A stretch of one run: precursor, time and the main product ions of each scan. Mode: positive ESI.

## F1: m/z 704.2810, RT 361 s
124.9992 3
184.0731 100
185.0761 19
563.4921 1
686.5619 5
702.3342 2

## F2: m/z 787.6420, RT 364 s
184.0721 23
185.0789 1
186.0842 1
351.2798 2
352.2854 3
396.4128 3
397.4185 4
397.4610 2
599.5048 2
601.4935 3
601.5310 4
602.5213 100
603.5344 98
604.5488 4
646.5020 12
646.5476 5
689.4674 2
689.5368 2
727.4594 2
727.5735 8
727.5991 2
727.6269 2
729.5375 6
729.5863 38
733.5859 4
744.4330 2
744.4555 2
744.4889 1

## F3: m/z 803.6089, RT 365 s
184.0710 18
185.0807 6
413.2671 100
413.3033 1
444.2271 3
573.4703 1
603.5284 14
603.5526 3
604.5401 54
618.5547 11
618.5753 7
623.6262 3
628.5457 3
683.5696 2
733.5746 6
745.5607 12
745.6100 2
782.5737 8
783.5690 8
786.5435 3
786.5587 5
786.6049 2

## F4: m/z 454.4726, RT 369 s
59.0629 9
125.0980 2
135.1164 1
182.1272 1
282.2805 48
282.3119 2
284.3178 1
301.1462 3
313.2634 3
313.2827 1
324.3575 3
339.2972 2
395.3818 1
395.4028 1
396.3937 1
396.4243 24
398.3919 3
413.2689 100
419.2647 1
419.4092 1
436.3699 1
436.4146 5
437.4375 22
454.4733 49

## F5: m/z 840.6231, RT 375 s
184.0733 11
313.2729 2
563.5404 5
581.5517 4
655.5644 20
699.5356 88
760.6314 5
782.5710 100

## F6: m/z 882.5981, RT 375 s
184.0737 11
605.5506 57
697.5390 1
782.5646 2
865.5807 8
882.6041 100

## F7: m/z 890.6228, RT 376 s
184.0731 8
613.5563 76
629.5417 1
630.5566 7
705.5800 30
759.5867 4
832.5844 100
873.5800 26
890.6169 52

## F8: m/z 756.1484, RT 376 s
125.0016 3
184.0752 100
185.0811 6
341.3138 8
572.4678 4
573.4702 10
576.5552 7
576.5840 22
615.5314 13
627.5317 75
627.5645 17
696.4474 5
732.5336 4
738.6186 25
739.5192 21
754.5122 17

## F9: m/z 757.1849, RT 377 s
184.0733 100
185.0797 7
264.2688 8
265.2678 8
282.2759 4
342.3041 7
478.3201 7
558.5612 5
603.5402 38
616.5352 4
627.5245 12
627.5445 5
628.5324 38
628.5612 19
696.4724 6
721.4594 5
732.5435 7
732.5631 25
733.5558 20
738.6482 7
739.5864 4
739.6126 7
739.6407 7
740.5558 8
754.4925 4
754.5345 34
755.5266 16
755.5461 13

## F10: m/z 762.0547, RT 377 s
86.0985 2
124.9997 6
184.0728 100
185.0758 33
186.0778 25
187.0794 4
564.5359 6
577.5172 12
582.5522 4
759.1381 2

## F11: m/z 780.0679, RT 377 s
146.9810 6
184.0724 24
575.4990 27
597.4800 97
623.5102 15
624.5172 14
721.4783 100
721.5565 9
758.5778 33
759.5663 25
759.5938 14
760.5377 6
760.5826 17
778.0361 11

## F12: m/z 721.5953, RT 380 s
125.0000 3
184.0735 100
185.0768 18
577.5183 4
578.5236 55
580.5355 3
704.5308 3

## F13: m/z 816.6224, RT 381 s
184.0727 14
629.5541 2
630.5536 3
631.5627 39
675.5355 11
758.5704 100

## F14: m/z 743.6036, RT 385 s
124.9977 1
184.0730 25
313.2740 1
314.2781 1
315.2782 1
316.2807 1
341.3032 1
342.3123 1
546.5240 1
600.5065 6
601.5136 8
602.5197 55
628.5407 8
708.5784 1
725.5835 1
726.5283 2
743.5957 100

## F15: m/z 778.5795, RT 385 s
184.0732 12
579.5361 6
591.5526 1
592.5371 1
592.5638 1
593.5410 7
603.5339 3
605.5508 3
606.5563 6
623.5043 1
637.5215 20
720.5316 2
720.5646 5
720.6046 1
743.6248 1
746.5873 1
778.5746 100

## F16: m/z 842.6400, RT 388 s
184.0729 12
655.5626 2
656.5646 3
657.5718 12
701.5406 7
784.5860 100

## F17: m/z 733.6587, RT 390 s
86.0976 2
125.0004 5
184.0729 100
185.0759 50
186.0773 23
715.6027 11
731.2724 5

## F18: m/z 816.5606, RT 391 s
184.0721 7
631.5652 61
675.5334 71
758.5679 6
816.5685 100

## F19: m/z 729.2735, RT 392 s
184.0750 42
252.2769 6
264.2637 6
265.2634 8
265.2761 11
266.2767 4
283.2852 6
284.2957 11
285.2437 8
313.2748 5
339.2937 13
340.2980 19
390.2755 26
391.2650 9
537.5466 6
548.5380 34
549.4928 4
549.5347 64
549.5569 4
549.5681 9
550.5239 17
565.5324 15
566.5491 21
567.5333 11
567.5560 100
588.5374 7
603.5526 9
711.6030 19

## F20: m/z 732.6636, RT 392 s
86.0978 3
125.0003 9
166.0627 2
184.0730 100
184.9630 1
185.0756 44
531.5343 1
655.5263 1
714.5995 18
730.2725 7

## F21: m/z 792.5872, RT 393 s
184.0735 21
365.3069 1
605.5489 5
606.5534 8
607.5579 37
651.5353 38
734.5703 71
790.0556 1
792.5826 100

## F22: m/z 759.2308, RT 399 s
125.0002 2
184.0726 100
185.0764 17
186.0775 4
577.5272 2
605.5381 2
605.5623 3
723.5043 2
734.5764 6
735.5905 7
756.5322 5
756.5731 3
757.5241 2
757.5569 6

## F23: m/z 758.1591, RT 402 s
125.0001 2
184.0733 100
185.0757 6
339.2896 1
480.3145 1
726.5482 2
755.5854 1
755.6182 2

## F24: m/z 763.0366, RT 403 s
86.0977 2
125.0000 5
184.0734 100
185.0763 34
186.0779 15
760.1561 3

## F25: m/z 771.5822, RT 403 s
184.0733 19
185.0779 2
250.2533 2
262.2532 10
263.2551 6
280.2623 1
560.5428 1
561.5446 5
572.5420 5
573.5437 28
575.5601 3
577.5247 1
590.5514 6
591.5549 32
599.5052 3
609.5667 3
628.5406 1
630.5422 3
723.4940 4
752.6027 1
753.6093 100
760.5854 33
761.5958 1

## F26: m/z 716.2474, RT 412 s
184.0759 6
325.2708 4
325.2969 1
326.2599 4
326.2799 15
327.2818 3
339.2887 11
340.3012 9
341.3159 1
377.2835 5
378.2683 2
390.2690 8
391.2811 9
575.5076 100
601.5161 11
601.5356 15
699.5049 6

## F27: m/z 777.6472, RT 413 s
184.0729 84
185.0749 6
361.2735 32
362.2777 34
387.2897 77
388.2930 95
389.2653 5
389.3035 12
390.2755 51
391.2800 33
416.2936 27
417.2963 28
510.2961 4
511.2976 7
592.5704 20
635.5429 7
636.5439 100
759.5510 10
775.0762 4

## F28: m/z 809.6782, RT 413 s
124.9989 2
184.0729 100
626.5204 5
750.5168 6
791.6459 5
807.0695 2

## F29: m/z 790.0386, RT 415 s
125.0006 2
184.0724 37
185.0766 12
186.0770 8
187.0805 1
265.2540 1
352.2861 2
592.5652 4
604.5301 4
605.3474 1
605.5513 100
610.5797 5
611.5715 2
628.5984 1
649.5231 6
747.4863 1
772.6172 2
772.6537 2
773.6259 2

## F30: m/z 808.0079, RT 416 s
146.9866 5
184.0736 100
185.0816 10
264.2699 4
265.2574 4
603.5403 13
610.5829 28
625.5216 52
625.5538 9
628.5889 33
645.6000 9
652.5473 4
653.5609 4
666.5382 13
720.6280 35
748.5496 7
749.5083 70
749.5680 13
749.6006 48
749.6254 19
772.7137 10
786.5783 23
786.6026 9
786.6388 11
787.5997 19
790.6206 23
790.6531 7
791.6353 7

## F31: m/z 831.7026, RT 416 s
124.9996 1
184.0731 16
185.0793 1
465.3391 1
466.3488 1
467.3579 3
603.5359 33
633.6284 1
646.5861 4
648.5867 1
650.6333 1
651.6420 1
651.6664 1
669.6445 3
744.5502 19
772.5920 1
774.5667 1
774.6138 1
810.5733 1
810.6099 1
813.6474 2
813.6797 3
814.6772 1
829.0221 1
831.6901 100

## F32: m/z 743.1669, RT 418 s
184.0812 6
264.2702 4
278.2747 4
278.2936 5
339.2841 8
381.2862 1
545.5469 7
562.5699 10
562.5883 5
563.5538 8
563.5830 5
580.5649 7
587.5336 3
601.5162 9
601.5266 4
602.5173 48
602.5450 11
603.5369 100
627.5350 13
628.5342 19
628.5660 14
683.5053 24
684.4927 2
684.5129 6
724.5944 17
724.6298 10
725.6210 29
726.5406 14

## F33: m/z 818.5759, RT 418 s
184.0730 5
352.2841 1
633.5828 100
677.5531 61
760.5861 31
818.5861 87

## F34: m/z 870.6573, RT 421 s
184.0723 8
684.6086 1
685.6116 100
769.5508 2
812.6164 69

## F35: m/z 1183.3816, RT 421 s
289.1497 11
588.3138 5
614.3292 7
713.3939 5
803.3990 4
831.0330 5
887.5715 6
902.4724 4
937.1047 11
937.6121 6
993.6514 10
994.1481 4
1014.5587 6
1050.1956 11
1050.6963 7
1087.3376 7
1087.6702 10
1120.3591 40
1120.6964 43
1123.7247 8
1124.2311 6
1139.3743 6
1139.7029 8
1173.2614 15
1173.7618 8
1177.7134 9
1178.0487 9
1183.3877 100

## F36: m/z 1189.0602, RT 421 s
289.1509 9
402.2354 3
588.3154 4
614.3327 6
803.4088 4
902.4779 4
937.1074 8
937.6133 4
993.6578 8
994.1599 5
1050.1888 9
1050.6962 5
1087.3408 6
1087.6780 8
1120.3594 33
1120.6935 39
1123.7281 7
1124.2312 4
1139.3671 5
1139.7040 6
1173.2535 11
1173.7676 8
1177.7194 8
1178.0475 7
1183.3866 83
1183.7217 100
1184.0591 8
1189.0677 9

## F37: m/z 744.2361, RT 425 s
184.0733 16
265.2538 1
603.5354 100

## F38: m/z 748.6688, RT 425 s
125.0006 4
184.0734 100
185.0764 42
186.0777 17
313.2747 36
551.5039 43
569.5157 11
746.2162 5

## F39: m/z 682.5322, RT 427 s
81.0684 3
95.0901 2
131.0843 3
135.1183 3
147.1210 5
149.1314 3
157.0968 3
159.1144 4
171.1166 3
189.1631 3
199.1518 3
201.1623 2
203.1734 3
245.2234 4
269.2324 2
293.2300 10
311.2384 7
337.2748 100
361.2722 36
363.2717 3
385.2772 17
553.3049 3
609.3996 4
647.5078 34
665.4474 8
665.4918 11
665.5143 27
665.5560 2

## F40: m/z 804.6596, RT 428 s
184.0721 15
619.5694 3
663.5638 1
702.5427 2
703.5461 5
746.6041 100
804.6536 28

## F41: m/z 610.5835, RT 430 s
59.0628 6
252.2688 8
264.2684 39
282.2784 5
311.2599 1
312.2624 2
313.2609 1
328.3211 2
337.2785 1
338.2793 2
339.2785 2
562.5549 11
574.5554 33
575.4949 11
592.5662 100
593.5090 2
610.5844 55

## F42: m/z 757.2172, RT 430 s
170.0547 5
184.0713 10
254.2731 6
264.2713 40
265.2733 36
266.2783 14
282.2814 12
283.2745 12
328.3195 5
490.3168 10
562.5525 6
563.5721 8
564.5590 8
565.5671 13
575.5635 47
576.5634 100
577.5417 14
577.5682 41
579.5745 13
587.5409 28
588.5554 34
594.5535 9
594.5840 35
595.5841 80
603.5179 6
615.5398 6
615.5757 7
616.5556 26

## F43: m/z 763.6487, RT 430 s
86.0982 2
125.0002 6
184.0732 100
185.0759 39
761.1630 10

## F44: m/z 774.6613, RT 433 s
184.0728 48
185.0759 4
264.2691 7
265.2714 7
266.2750 2
311.2582 2
313.2743 7
339.2897 9
341.3044 4
564.5624 4
574.5542 4
575.5572 7
576.5604 24
577.5166 22
578.5792 2
592.5668 4
593.5699 8
594.5711 27
595.5323 6
612.5861 3
754.6199 2
756.6261 100

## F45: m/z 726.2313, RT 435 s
135.1176 3
335.2411 4
335.2604 8
337.2709 31
339.2846 100
363.2878 19
388.2542 29
388.2689 28
390.2733 13
462.2848 3
462.3034 10
563.5380 5
585.4984 19
585.5231 42
587.5151 3
683.5330 6

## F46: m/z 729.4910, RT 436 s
121.1014 2
135.1168 3
149.1322 2
247.2412 2
248.2457 2
265.2531 5
266.2565 4
287.2728 2
292.3002 7
293.3033 6
305.2842 5
306.2877 5
308.2953 3
309.2978 3
339.2892 100
340.2931 96
390.2768 89
391.2807 88
447.3069 2
462.2987 14
463.3027 17
464.3136 4
465.3183 5
570.5323 4
587.5400 11
588.5428 95
711.5521 16
727.2307 6

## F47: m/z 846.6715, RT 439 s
184.0736 10
661.6063 2
788.6166 100
846.6617 28

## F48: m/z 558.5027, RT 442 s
57.0740 1
95.0853 1
211.2040 2
239.2366 1
257.2169 3
264.2686 30
285.2422 31
299.2636 1
313.2778 33
341.3011 1
521.8044 3
523.4737 100
541.4070 2
541.4609 2
541.4847 3

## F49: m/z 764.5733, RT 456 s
102.1284 30
184.0733 3
262.2534 2
439.2025 3
495.2652 14
551.3283 22
584.5798 1
607.3900 35
663.4527 100
764.5695 99

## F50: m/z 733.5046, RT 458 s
71.0622 9
184.0738 10
295.3180 4
307.2980 4
308.2996 4
309.3048 5
310.3017 3
339.2896 43
340.2923 97
341.2953 100
342.2988 42
365.2646 3
368.3223 7
369.3275 4
392.2924 27
393.2957 47
394.3000 47
395.2993 26
462.2988 4
463.3031 7
464.3052 9
465.3074 6
589.5616 3
590.5577 14
591.5610 13
592.5648 60
715.5698 10
733.5033 42

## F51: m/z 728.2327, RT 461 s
121.1011 1
247.2415 1
265.2513 2
292.3018 3
305.2861 3
337.2717 4
339.2899 100
390.2774 50
392.2962 3
462.2975 6
464.3019 2
587.5386 33
604.6243 1
687.4377 2
710.5364 2
710.5673 2

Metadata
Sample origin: Mus musculus
Study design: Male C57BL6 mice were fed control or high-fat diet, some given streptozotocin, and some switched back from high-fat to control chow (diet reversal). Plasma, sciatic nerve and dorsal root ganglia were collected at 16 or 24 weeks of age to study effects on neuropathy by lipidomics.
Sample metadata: time: 24 weeks of age; strain: C57BL/6; material: dorsal root ganglia; treatment: high-fat diet
Project: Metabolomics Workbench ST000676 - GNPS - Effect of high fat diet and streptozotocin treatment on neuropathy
